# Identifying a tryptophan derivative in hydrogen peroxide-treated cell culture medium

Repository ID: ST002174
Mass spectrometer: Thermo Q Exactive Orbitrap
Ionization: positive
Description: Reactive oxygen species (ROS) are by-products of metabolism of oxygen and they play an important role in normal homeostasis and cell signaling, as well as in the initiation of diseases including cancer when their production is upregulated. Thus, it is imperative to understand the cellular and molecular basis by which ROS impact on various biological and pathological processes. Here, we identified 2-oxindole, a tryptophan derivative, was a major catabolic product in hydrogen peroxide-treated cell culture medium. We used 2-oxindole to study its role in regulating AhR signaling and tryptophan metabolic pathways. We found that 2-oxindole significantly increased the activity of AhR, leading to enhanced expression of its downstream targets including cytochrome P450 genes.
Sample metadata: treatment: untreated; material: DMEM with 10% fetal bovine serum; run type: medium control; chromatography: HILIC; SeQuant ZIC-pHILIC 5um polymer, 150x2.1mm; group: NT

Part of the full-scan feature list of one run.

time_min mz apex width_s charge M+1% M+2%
11.12 297.1296 4.1e4 12 - - -
11.14 233.0581 1.6e5 17 - - -
11.14 371.0005 1.4e5 12 - - -
11.14 162.0219 1.3e5 10 - - -
11.14 135.0947 9.4e4 13 - - -
11.14 92.0169 5.0e4 11 - - -
11.14 99.0556 3.8e4 23 - - -
11.16 131.1280 3.7e5 8 - - -
11.16 309.1880 2.1e5 11 - - -
11.16 152.1265 1.8e5 14 - - -
11.16 307.9944 1.5e5 12 - - -
11.16 129.9688 1.3e5 13 - - -
11.16 84.9990 1.2e5 8 - - -
11.16 291.0634 1.0e5 12 - - -
11.16 135.0384 9.5e4 13 - - -
11.16 130.1302 8.9e4 14 - - -
11.16 148.5693 8.6e4 14 - - -
11.16 85.0844 7.8e4 13 - - -
11.20 148.1388 3.4e5 11 - - -
11.20 176.0925 2.8e5 13 - - -
11.20 134.0631 2.6e5 13 - - -
11.20 456.1528 2.2e5 13 - - -
11.20 434.1012 2.2e5 11 - - -
11.20 307.9910 1.9e5 14 - - -
11.20 147.8554 1.7e5 8 - - -
11.20 455.1556 1.7e5 10 - - -
11.20 147.5746 1.5e5 14 - - -
11.20 311.0995 1.4e5 14 - - -
11.20 105.0846 1.3e5 11 - - -
11.20 148.5737 1.2e5 14 - - -
11.20 148.1993 1.2e5 11 - - -
11.20 154.0970 1.0e5 14 - - -
11.20 172.1139 7.5e4 14 - - -
11.20 131.0237 7.5e4 11 - - -
11.20 131.0680 7.1e4 11 - - -
11.20 294.1416 6.9e4 10 - - -
11.20 372.9969 6.8e4 11 - - -
11.20 102.0495 5.9e4 11 - - -
11.20 131.1518 5.2e4 13 - - -
11.20 292.0737 4.6e4 17 - - -
